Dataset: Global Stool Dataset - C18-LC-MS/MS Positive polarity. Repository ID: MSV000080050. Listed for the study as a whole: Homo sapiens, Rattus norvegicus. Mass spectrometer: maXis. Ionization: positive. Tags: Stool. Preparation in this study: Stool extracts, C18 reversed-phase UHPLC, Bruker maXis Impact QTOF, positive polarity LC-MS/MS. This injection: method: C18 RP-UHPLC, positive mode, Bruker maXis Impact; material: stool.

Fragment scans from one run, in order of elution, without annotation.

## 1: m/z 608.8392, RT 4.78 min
481.261; 36,
437.233; 49,
393.206; 38,
349.182; 32,
343.166; 58,
305.153; 33,
261.130; 40,
243.122; 34,
199.094; 45,
180.102; 43,
177.111; 54,
155.068; 31,
133.086; 100,
111.043; 50

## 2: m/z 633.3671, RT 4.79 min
631.830; 17,
631.332; 48,
630.829; 100,
630.330; 79,
437.236; 12,
331.173; 13,
287.147; 12,
180.101; 16,
177.111; 30,
166.087; 13,
155.069; 21,
137.061; 13,
133.086; 86,
111.044; 12

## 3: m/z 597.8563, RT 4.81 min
525.291; 41,
481.261; 48,
437.235; 100,
393.209; 59,
349.180; 27,
305.158; 35,
261.130; 32,
180.100; 36,
177.112; 56,
166.087; 24,
159.090; 24,
155.070; 24,
137.058; 25,
133.084; 66

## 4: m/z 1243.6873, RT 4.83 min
1243.685; 100,
1240.743; 1,
432.202; 2,
415.254; 1,
347.167; 2,
303.165; 1,
287.151; 4,
243.121; 2,
178.115; 3,
177.110; 5,
167.085; 1,
155.073; 2,
133.086; 7,
111.044; 2

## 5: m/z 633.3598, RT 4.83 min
631.832; 19,
631.334; 54,
630.829; 100,
630.329; 88,
481.259; 16,
437.235; 21,
393.209; 20,
349.184; 19,
344.178; 15,
343.164; 25,
199.096; 13,
177.111; 25,
155.070; 14,
133.085; 53

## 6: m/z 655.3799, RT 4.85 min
653.342; 61,
652.842; 71,
652.343; 89,
419.223; 14,
393.206; 21,
305.155; 15,
287.148; 20,
243.122; 23,
180.102; 16,
177.111; 50,
155.069; 21,
137.059; 15,
133.085; 100,
111.043; 14

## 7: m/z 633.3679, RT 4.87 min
630.830; 11,
343.163; 16,
287.147; 13,
243.121; 13,
239.147; 13,
199.094; 14,
195.121; 11,
177.111; 37,
175.095; 12,
155.069; 26,
137.059; 11,
133.085; 100,
113.059; 11,
111.043; 12

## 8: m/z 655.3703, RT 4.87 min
653.846; 15,
653.343; 67,
652.841; 96,
652.341; 100,
525.286; 12,
481.257; 19,
437.233; 19,
393.206; 16,
305.154; 16,
239.147; 12,
217.106; 14,
177.111; 29,
155.068; 16,
133.085; 63

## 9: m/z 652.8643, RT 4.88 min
630.327; 19,
525.284; 21,
481.259; 33,
437.233; 26,
393.209; 34,
349.183; 30,
331.173; 23,
305.155; 28,
261.130; 22,
199.095; 17,
180.101; 22,
177.111; 43,
155.069; 25,
133.085; 100

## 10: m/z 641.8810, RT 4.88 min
525.284; 47,
481.261; 56,
437.235; 82,
393.208; 52,
349.181; 39,
327.199; 20,
305.156; 36,
261.130; 36,
217.102; 22,
199.096; 27,
177.111; 63,
155.069; 29,
133.085; 100,
111.044; 24

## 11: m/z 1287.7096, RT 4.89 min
1287.711; 100,
1283.739; 2,
419.232; 3,
375.200; 2,
287.151; 2,
284.185; 1,
283.181; 1,
221.137; 1,
199.097; 1,
177.111; 4,
175.095; 2,
135.089; 1,
134.089; 1,
133.085; 4

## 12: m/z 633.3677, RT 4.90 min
344.169; 10,
343.164; 15,
287.147; 13,
283.173; 7,
243.122; 11,
199.095; 13,
195.120; 12,
177.111; 38,
155.069; 20,
137.059; 11,
133.085; 100,
131.070; 7,
113.059; 8,
111.043; 13

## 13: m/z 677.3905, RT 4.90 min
675.355; 28,
674.855; 43,
674.353; 52,
375.200; 13,
287.145; 14,
243.122; 14,
221.136; 17,
177.111; 36,
175.095; 12,
155.070; 25,
133.085; 100,
131.070; 13,
113.060; 14,
111.044; 21

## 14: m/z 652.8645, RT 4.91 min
481.261; 22,
437.235; 23,
393.207; 23,
305.153; 19,
287.146; 23,
243.122; 21,
199.095; 17,
180.101; 20,
177.111; 59,
175.096; 17,
155.068; 39,
137.058; 19,
133.085; 100,
111.044; 17

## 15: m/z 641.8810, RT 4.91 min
569.308; 24,
525.289; 29,
481.259; 61,
437.234; 66,
393.207; 54,
349.182; 28,
331.173; 22,
305.156; 38,
261.128; 34,
229.151; 24,
195.122; 21,
180.101; 23,
177.110; 72,
133.085; 100

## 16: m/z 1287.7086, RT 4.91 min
1287.711; 100,
694.248; 3,
463.261; 3,
378.892; 3,
376.202; 3,
375.201; 4,
303.169; 4,
303.136; 4,
181.102; 3,
178.117; 4,
177.112; 8,
155.070; 4,
134.089; 2,
133.085; 9

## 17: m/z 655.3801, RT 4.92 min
653.344; 16,
652.844; 13,
652.340; 18,
287.147; 12,
243.121; 10,
239.148; 11,
199.095; 13,
177.111; 40,
155.069; 23,
137.058; 13,
134.088; 10,
133.085; 100,
131.069; 10,
111.043; 16

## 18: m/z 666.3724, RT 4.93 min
525.286; 26,
481.257; 42,
437.235; 44,
393.207; 41,
349.183; 36,
305.157; 36,
243.121; 17,
217.103; 19,
199.098; 16,
177.111; 44,
155.070; 17,
133.085; 100,
113.059; 17,
111.042; 19

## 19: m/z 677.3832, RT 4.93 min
675.850; 13,
675.356; 67,
674.856; 68,
674.352; 100,
525.286; 12,
481.261; 19,
437.232; 19,
393.206; 21,
349.182; 12,
305.156; 15,
303.167; 12,
180.100; 15,
177.111; 25,
133.085; 58

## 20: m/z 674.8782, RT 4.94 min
569.311; 28,
525.287; 38,
482.265; 24,
481.262; 54,
437.235; 39,
393.205; 32,
349.182; 39,
305.153; 31,
261.130; 23,
217.103; 23,
199.095; 23,
180.103; 22,
177.111; 66,
133.085; 100

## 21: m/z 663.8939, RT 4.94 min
569.309; 22,
525.287; 29,
481.257; 40,
437.232; 42,
393.208; 39,
349.181; 29,
305.154; 26,
283.173; 22,
261.130; 23,
239.148; 21,
180.102; 23,
177.110; 61,
133.085; 100,
111.043; 24

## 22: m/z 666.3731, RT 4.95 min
569.308; 22,
526.296; 19,
525.287; 33,
481.261; 68,
437.235; 48,
393.207; 46,
349.181; 45,
331.172; 17,
305.155; 38,
261.129; 27,
217.104; 23,
180.100; 22,
177.111; 51,
133.086; 100

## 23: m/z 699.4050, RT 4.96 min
697.367; 35,
696.870; 40,
696.369; 90,
419.223; 15,
349.181; 15,
287.148; 19,
239.147; 15,
180.100; 20,
177.111; 54,
155.071; 15,
137.059; 15,
136.074; 14,
133.085; 100,
111.044; 15

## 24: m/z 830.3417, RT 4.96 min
830.339; 2,
531.192; 1,
530.191; 4,
529.181; 3,
528.178; 7,
404.097; 2,
403.094; 8,
391.093; 1,
305.174; 2,
304.172; 19,
303.170; 100,
181.104; 9,
180.101; 88,
124.076; 4

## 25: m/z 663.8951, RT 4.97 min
525.283; 43,
481.261; 35,
437.233; 77,
393.207; 40,
349.184; 34,
305.155; 59,
261.129; 34,
243.123; 22,
180.101; 34,
177.111; 50,
155.072; 24,
137.058; 22,
133.085; 100,
113.059; 24

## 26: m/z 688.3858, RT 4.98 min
525.286; 27,
481.262; 46,
437.234; 39,
393.208; 37,
349.182; 40,
305.154; 36,
261.132; 30,
243.122; 18,
199.096; 18,
177.111; 43,
166.085; 15,
155.069; 24,
137.059; 20,
133.085; 100

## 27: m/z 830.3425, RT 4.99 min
531.198; 1,
530.193; 3,
529.183; 3,
528.178; 10,
404.096; 2,
403.094; 8,
391.095; 2,
305.175; 3,
304.173; 20,
303.170; 100,
181.104; 12,
180.102; 92,
138.091; 1,
124.076; 3

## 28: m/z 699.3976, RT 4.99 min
697.872; 19,
697.372; 56,
696.869; 60,
696.370; 100,
525.289; 19,
481.259; 19,
437.232; 19,
393.209; 21,
349.183; 19,
261.131; 18,
217.103; 15,
177.112; 29,
136.074; 17,
133.085; 64

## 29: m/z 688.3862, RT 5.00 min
569.315; 28,
525.289; 41,
481.263; 52,
437.237; 35,
393.209; 40,
349.182; 33,
305.155; 41,
261.130; 25,
221.138; 16,
180.100; 28,
177.111; 50,
155.069; 17,
137.059; 16,
133.085; 100

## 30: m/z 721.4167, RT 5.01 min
719.385; 45,
718.883; 48,
718.383; 72,
437.230; 20,
393.211; 18,
349.175; 14,
303.167; 18,
287.148; 14,
239.146; 16,
199.096; 15,
180.103; 15,
177.111; 71,
137.058; 15,
133.085; 100

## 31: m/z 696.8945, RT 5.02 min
525.285; 19,
481.262; 19,
463.253; 17,
375.199; 15,
305.156; 16,
287.147; 17,
243.122; 14,
217.135; 16,
180.100; 22,
177.111; 58,
155.071; 22,
133.086; 100,
113.059; 16,
111.044; 14

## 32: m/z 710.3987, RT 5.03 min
525.288; 25,
481.259; 35,
437.233; 32,
393.209; 25,
349.182; 43,
305.157; 32,
287.146; 15,
261.130; 18,
217.104; 16,
180.102; 23,
177.112; 30,
155.069; 18,
133.085; 100,
120.080; 15

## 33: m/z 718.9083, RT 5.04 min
613.335; 15,
569.311; 31,
525.288; 27,
481.261; 26,
437.236; 31,
393.210; 33,
375.200; 18,
349.184; 35,
305.157; 20,
261.128; 21,
199.096; 16,
177.111; 54,
155.070; 17,
133.085; 100

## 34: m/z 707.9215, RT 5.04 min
569.313; 16,
525.284; 36,
481.261; 30,
437.234; 26,
393.209; 16,
349.184; 17,
305.154; 29,
261.128; 21,
217.107; 18,
199.098; 15,
180.100; 25,
177.110; 50,
137.059; 19,
133.085; 100

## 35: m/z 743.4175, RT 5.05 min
741.396; 24,
740.900; 19,
740.399; 25,
437.240; 13,
393.210; 13,
303.168; 13,
221.136; 14,
180.100; 19,
177.111; 49,
175.097; 15,
155.072; 18,
137.058; 12,
133.085; 100,
131.070; 14

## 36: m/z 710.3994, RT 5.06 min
613.340; 16,
569.310; 27,
525.284; 29,
481.262; 42,
437.234; 34,
393.210; 27,
349.182; 30,
305.156; 28,
287.146; 22,
261.129; 27,
239.150; 17,
180.101; 33,
177.112; 38,
133.085; 100

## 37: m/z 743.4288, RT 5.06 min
741.904; 15,
741.397; 38,
740.897; 54,
740.396; 72,
481.261; 18,
437.236; 18,
419.227; 16,
393.208; 16,
349.185; 16,
303.168; 21,
180.101; 25,
177.112; 56,
137.059; 14,
133.085; 100

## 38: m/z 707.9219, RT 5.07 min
569.311; 21,
525.283; 37,
481.263; 47,
437.235; 32,
393.209; 33,
349.183; 30,
305.158; 21,
303.170; 22,
261.132; 25,
180.101; 31,
177.112; 52,
167.084; 19,
133.085; 100,
120.080; 23

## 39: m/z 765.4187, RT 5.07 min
765.415; 100,
763.901; 9,
763.414; 11,
762.911; 20,
762.409; 15,
525.286; 8,
481.261; 12,
371.226; 7,
349.182; 8,
287.146; 7,
221.138; 11,
180.102; 20,
177.112; 24,
133.086; 39

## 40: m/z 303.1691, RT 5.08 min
269.091; 30,
259.103; 33,
213.099; 36,
196.094; 39,
195.091; 100,
180.102; 78,
159.078; 26,
156.074; 32,
147.116; 36,
138.089; 36,
124.075; 25,
121.091; 28,
120.079; 34,
107.052; 27

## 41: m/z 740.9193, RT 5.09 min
569.313; 19,
525.286; 28,
482.264; 17,
481.260; 34,
437.232; 24,
393.207; 24,
349.185; 19,
305.155; 22,
180.101; 18,
177.111; 41,
166.086; 21,
155.070; 19,
133.085; 100,
111.042; 19

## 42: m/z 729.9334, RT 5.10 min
569.315; 29,
525.286; 41,
481.258; 38,
437.234; 40,
393.210; 22,
349.184; 40,
305.158; 31,
303.169; 29,
261.130; 28,
180.102; 33,
177.111; 51,
175.097; 19,
133.086; 100,
131.067; 22

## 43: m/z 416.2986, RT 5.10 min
416.298; 45,
404.097; 27,
403.095; 74,
386.084; 10,
385.084; 23,
303.168; 12,
294.135; 39,
273.123; 10,
236.036; 15,
181.104; 20,
181.043; 18,
180.101; 100,
138.091; 14,
124.075; 10

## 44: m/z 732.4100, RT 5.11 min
613.344; 23,
569.313; 21,
525.286; 46,
437.234; 31,
393.207; 37,
349.181; 27,
303.168; 25,
263.138; 30,
261.129; 23,
217.102; 29,
180.101; 34,
177.109; 42,
144.075; 21,
133.085; 100

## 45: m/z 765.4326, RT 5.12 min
763.411; 62,
762.908; 52,
762.406; 93,
569.314; 24,
525.284; 35,
437.236; 25,
393.209; 28,
349.180; 28,
305.159; 34,
287.148; 23,
229.154; 20,
180.100; 32,
177.111; 46,
133.085; 100

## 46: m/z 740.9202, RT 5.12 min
569.313; 15,
525.287; 25,
481.265; 23,
437.234; 14,
349.182; 15,
331.175; 19,
303.171; 18,
239.150; 19,
199.094; 17,
180.102; 27,
177.110; 67,
155.068; 24,
133.085; 100,
131.069; 14

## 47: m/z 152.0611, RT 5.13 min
152.060; 100,
150.047; 11,
137.084; 3,
136.039; 3,
130.971; 3,
127.046; 3,
126.116; 2,
126.046; 7,
125.996; 3,
111.029; 3,
108.086; 3,
102.045; 3,
79.991; 4

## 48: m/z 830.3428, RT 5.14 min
830.343; 2,
530.181; 1,
529.182; 5,
528.179; 15,
404.098; 4,
403.095; 17,
391.094; 3,
305.178; 2,
304.173; 16,
303.171; 99,
181.105; 10,
180.102; 100,
138.090; 2,
124.075; 4

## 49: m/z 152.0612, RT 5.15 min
152.061; 100,
150.050; 13,
137.083; 4,
127.052; 4,
126.045; 18,
125.041; 4,
115.053; 4,
110.089; 5,
110.055; 4,
109.086; 4,
108.077; 4,
102.048; 4,
94.958; 5,
94.067; 4

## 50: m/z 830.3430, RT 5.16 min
830.338; 1,
530.181; 1,
529.183; 5,
528.179; 14,
404.098; 4,
403.095; 16,
391.096; 3,
305.176; 2,
304.173; 16,
303.170; 93,
181.105; 12,
180.102; 100,
138.091; 2,
124.076; 4

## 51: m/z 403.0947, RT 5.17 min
403.098; 100,
386.085; 22,
385.083; 46,
274.105; 31,
243.109; 35,
228.157; 24,
217.121; 22,
172.077; 22,
163.089; 21,
155.081; 21,
148.077; 26,
136.054; 22,
135.076; 26,
130.052; 26

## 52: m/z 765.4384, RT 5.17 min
762.411; 14,
437.233; 11,
304.173; 12,
303.171; 33,
243.123; 10,
199.095; 12,
180.100; 40,
177.112; 55,
175.097; 13,
155.070; 17,
137.059; 10,
133.086; 100,
131.069; 9,
111.043; 17

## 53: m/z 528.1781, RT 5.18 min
405.096; 6,
404.098; 23,
403.095; 100,
402.203; 8,
391.097; 5,
386.084; 6,
385.083; 18,
357.088; 6,
303.169; 4,
229.153; 5,
180.101; 20,
167.084; 4,
138.090; 4,
133.084; 5

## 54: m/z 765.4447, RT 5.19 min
763.409; 18,
762.413; 14,
528.176; 22,
327.200; 16,
304.174; 18,
303.169; 37,
287.146; 13,
243.122; 15,
180.102; 67,
177.111; 48,
175.095; 14,
137.061; 12,
134.088; 17,
133.086; 100

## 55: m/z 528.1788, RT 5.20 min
526.317; 9,
404.098; 18,
403.094; 100,
402.199; 10,
385.082; 25,
301.157; 12,
187.146; 8,
181.101; 9,
180.127; 8,
180.102; 28,
166.086; 10,
138.092; 10,
133.085; 23,
120.079; 13

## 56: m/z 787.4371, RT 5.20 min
787.429; 100,
785.424; 26,
784.921; 23,
784.413; 23,
569.312; 15,
525.283; 12,
481.258; 13,
303.170; 31,
287.149; 15,
180.101; 41,
177.111; 38,
166.086; 17,
133.085; 76,
111.043; 15

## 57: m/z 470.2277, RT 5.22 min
468.303; 4,
348.163; 4,
347.159; 24,
303.167; 3,
302.156; 4,
301.153; 19,
181.104; 11,
180.101; 100,
168.064; 11,
167.085; 6,
156.077; 3,
138.090; 2,
122.059; 3,
110.070; 4

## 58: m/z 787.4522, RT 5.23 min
784.410; 29,
371.223; 17,
331.173; 18,
304.176; 19,
303.169; 26,
239.153; 23,
180.102; 58,
177.112; 93,
175.095; 16,
155.070; 19,
133.086; 100,
131.068; 26,
111.043; 22,
99.042; 17

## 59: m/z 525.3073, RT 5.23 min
404.093; 14,
403.094; 100,
402.201; 34,
385.081; 29,
374.210; 13,
305.153; 13,
261.159; 12,
233.163; 16,
180.101; 36,
177.113; 16,
166.087; 12,
133.086; 24,
120.079; 13,
111.045; 11

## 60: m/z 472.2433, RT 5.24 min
348.162; 3,
347.159; 19,
346.127; 1,
304.173; 3,
303.169; 15,
301.155; 3,
181.104; 13,
180.102; 100,
168.064; 8,
167.085; 5,
166.085; 1,
138.091; 2,
124.075; 5,
108.044; 1

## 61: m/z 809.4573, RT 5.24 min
807.440; 25,
806.940; 29,
806.426; 34,
613.336; 18,
570.325; 23,
528.179; 20,
525.289; 27,
437.238; 21,
403.096; 23,
303.170; 52,
301.154; 18,
180.101; 100,
177.110; 62,
133.085; 84

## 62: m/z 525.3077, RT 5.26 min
404.098; 14,
403.095; 100,
402.201; 3,
391.099; 5,
386.091; 5,
385.083; 27,
340.058; 4,
180.100; 12,
177.112; 4,
138.091; 9,
133.085; 4,
124.074; 5,
120.081; 5,
111.044; 4

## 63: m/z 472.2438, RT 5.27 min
348.165; 3,
347.159; 20,
346.128; 2,
343.163; 2,
304.171; 3,
303.169; 15,
301.150; 3,
181.104; 11,
180.101; 100,
168.065; 7,
167.084; 4,
124.074; 4,
120.081; 2,
108.043; 2

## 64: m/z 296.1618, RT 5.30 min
286.161; 20,
285.158; 99,
283.142; 27,
270.135; 26,
269.129; 23,
225.137; 41,
212.128; 36,
211.122; 58,
180.100; 25,
164.070; 52,
136.075; 46,
125.082; 33,
124.075; 100,
110.059; 60

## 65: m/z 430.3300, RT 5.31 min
415.231; 19,
343.164; 50,
302.150; 20,
291.125; 31,
273.128; 18,
271.108; 39,
260.110; 22,
255.109; 32,
237.161; 18,
231.061; 18,
180.102; 100,
162.096; 31,
159.096; 33,
126.058; 19

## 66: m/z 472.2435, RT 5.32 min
348.162; 5,
347.159; 21,
343.162; 2,
304.171; 3,
303.169; 14,
232.098; 1,
182.107; 2,
181.104; 11,
180.101; 100,
170.064; 1,
168.064; 9,
166.086; 1,
124.076; 5,
108.042; 3

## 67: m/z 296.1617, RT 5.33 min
286.162; 22,
285.159; 100,
283.142; 35,
271.141; 35,
270.134; 25,
269.127; 29,
225.138; 42,
212.129; 28,
211.123; 63,
164.070; 56,
136.075; 53,
125.081; 39,
124.074; 83,
110.060; 54

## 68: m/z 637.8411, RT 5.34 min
356.165; 9,
355.160; 24,
352.165; 10,
333.156; 21,
230.156; 15,
229.154; 100,
228.133; 9,
226.118; 26,
209.091; 15,
198.123; 10,
185.163; 22,
180.101; 25,
132.102; 9,
120.080; 22

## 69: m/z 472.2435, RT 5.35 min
348.160; 4,
347.160; 19,
343.162; 3,
304.173; 4,
303.168; 16,
232.094; 2,
181.104; 17,
180.101; 100,
179.092; 2,
170.060; 3,
168.064; 9,
166.085; 3,
162.111; 2,
124.075; 5

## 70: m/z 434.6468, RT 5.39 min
343.165; 15,
280.077; 19,
279.075; 77,
278.079; 51,
277.076; 100,
242.108; 31,
241.101; 40,
237.052; 15,
199.034; 16,
180.102; 54,
175.142; 15,
165.068; 89,
124.075; 14,
120.079; 24

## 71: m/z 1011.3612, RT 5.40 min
711.201; 7,
710.200; 6,
709.199; 14,
593.327; 16,
592.318; 12,
591.317; 19,
586.111; 9,
585.117; 16,
584.114; 40,
528.175; 10,
343.162; 14,
304.174; 18,
303.169; 100,
180.102; 78

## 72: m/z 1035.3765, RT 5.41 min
735.220; 6,
734.216; 8,
733.214; 20,
610.128; 5,
609.137; 8,
608.131; 41,
591.311; 5,
530.186; 6,
528.175; 10,
403.092; 7,
304.171; 19,
303.169; 100,
181.104; 9,
180.101; 74

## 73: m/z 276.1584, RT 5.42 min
276.158; 52,
241.100; 7,
165.068; 13,
163.075; 4,
154.120; 10,
153.112; 8,
152.106; 6,
149.058; 10,
139.093; 10,
138.090; 85,
128.108; 4,
124.049; 4,
123.044; 100,
112.076; 5

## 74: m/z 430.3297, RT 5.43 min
430.330; 100,
428.329; 5,
305.133; 5,
277.074; 15,
255.211; 4,
241.100; 6,
180.102; 10,
161.132; 6,
156.100; 4,
136.078; 4,
133.062; 5,
128.070; 21,
124.072; 4,
120.081; 4

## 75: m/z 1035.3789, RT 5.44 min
830.331; 11,
733.211; 12,
609.131; 10,
608.130; 21,
530.176; 6,
529.178; 6,
528.180; 17,
403.096; 10,
391.170; 5,
304.173; 24,
303.169; 100,
181.102; 8,
180.101; 80,
124.074; 5

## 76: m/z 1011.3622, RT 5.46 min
830.333; 5,
710.199; 7,
709.197; 15,
585.119; 14,
584.112; 37,
573.118; 5,
572.111; 4,
530.190; 5,
529.181; 5,
528.175; 6,
304.171; 18,
303.169; 100,
181.105; 9,
180.101; 91

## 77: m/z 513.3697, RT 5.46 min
513.366; 100,
511.348; 6,
396.322; 5,
395.321; 7,
388.282; 4,
377.321; 5,
299.137; 9,
295.239; 4,
281.127; 6,
187.142; 4,
181.104; 4,
180.100; 15,
166.086; 4,
151.035; 4

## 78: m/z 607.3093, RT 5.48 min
482.227; 5,
403.100; 7,
345.144; 9,
316.138; 7,
315.130; 28,
313.121; 6,
304.170; 9,
303.170; 41,
301.154; 10,
209.127; 9,
181.104; 14,
180.101; 100,
124.075; 6,
120.079; 6

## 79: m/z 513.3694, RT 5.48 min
513.367; 100,
511.339; 4,
495.349; 5,
454.317; 4,
395.324; 5,
377.314; 4,
299.136; 5,
295.235; 4,
281.124; 6,
187.142; 6,
180.101; 22,
166.085; 5,
145.130; 4,
124.076; 4

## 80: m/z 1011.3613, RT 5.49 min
1011.357; 5,
710.194; 6,
709.201; 20,
586.115; 5,
585.116; 12,
584.114; 35,
572.108; 8,
530.190; 5,
305.180; 4,
304.171; 13,
303.169; 100,
181.105; 8,
180.101; 90,
155.074; 4

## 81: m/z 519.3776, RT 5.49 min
519.377; 54,
501.371; 7,
403.097; 7,
388.283; 25,
387.213; 11,
304.168; 9,
303.169; 11,
181.105; 10,
180.101; 100,
159.115; 9,
147.113; 14,
145.100; 10,
131.118; 15,
130.087; 7

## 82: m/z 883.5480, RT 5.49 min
883.552; 17,
655.404; 43,
608.386; 17,
592.236; 30,
505.157; 26,
430.120; 20,
330.206; 27,
316.151; 15,
304.173; 18,
303.170; 75,
229.153; 39,
227.171; 30,
226.118; 15,
180.100; 100

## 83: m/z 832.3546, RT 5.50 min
530.190; 6,
529.179; 4,
528.178; 8,
404.098; 2,
403.094; 10,
391.094; 3,
305.179; 2,
304.172; 15,
303.170; 73,
182.107; 1,
181.104; 10,
180.102; 100,
138.091; 1,
124.075; 3

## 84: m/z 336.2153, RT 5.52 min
336.215; 37,
293.072; 45,
277.142; 67,
181.062; 29,
175.112; 28,
157.050; 25,
148.120; 18,
147.114; 100,
145.102; 18,
144.101; 60,
133.099; 37,
133.065; 33,
119.084; 33,
105.069; 46

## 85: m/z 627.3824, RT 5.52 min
399.240; 7,
328.221; 12,
301.171; 8,
300.170; 43,
273.177; 15,
272.175; 68,
255.148; 9,
230.156; 16,
229.154; 100,
200.141; 7,
187.084; 6,
180.101; 14,
159.092; 8,
130.064; 6

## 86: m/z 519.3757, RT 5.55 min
519.377; 69,
517.274; 15,
516.268; 44,
403.091; 24,
397.327; 15,
396.323; 10,
389.285; 15,
388.281; 61,
303.166; 18,
181.105; 20,
180.100; 100,
166.084; 10,
130.086; 22,
124.076; 10

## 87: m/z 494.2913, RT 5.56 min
494.292; 13,
416.339; 7,
415.417; 2,
415.338; 26,
414.335; 100,
398.328; 3,
397.327; 19,
396.323; 51,
301.153; 2,
282.170; 2,
230.114; 1,
192.139; 2,
180.099; 6,
166.087; 2

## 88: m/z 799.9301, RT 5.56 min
470.252; 25,
442.262; 20,
391.208; 19,
374.203; 22,
373.200; 64,
355.190; 43,
303.168; 58,
300.156; 20,
284.196; 18,
281.190; 23,
280.180; 40,
217.116; 100,
180.101; 95,
159.089; 19

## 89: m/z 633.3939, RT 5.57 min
466.227; 14,
355.233; 19,
353.098; 28,
327.237; 32,
303.169; 34,
280.171; 15,
242.148; 55,
227.174; 22,
209.128; 63,
185.127; 27,
181.103; 20,
180.102; 100,
143.117; 21,
138.089; 15

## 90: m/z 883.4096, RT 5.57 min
618.244; 46,
617.246; 100,
589.254; 31,
493.193; 23,
440.187; 28,
439.184; 64,
422.157; 33,
324.092; 18,
323.088; 73,
315.131; 23,
303.168; 57,
280.179; 24,
267.170; 17,
180.101; 61

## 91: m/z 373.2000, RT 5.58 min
356.265; 63,
355.261; 89,
337.249; 60,
261.180; 65,
185.130; 64,
173.131; 65,
161.133; 85,
159.117; 74,
147.115; 96,
145.098; 100,
133.100; 91,
119.084; 60,
107.086; 82,
105.069; 67
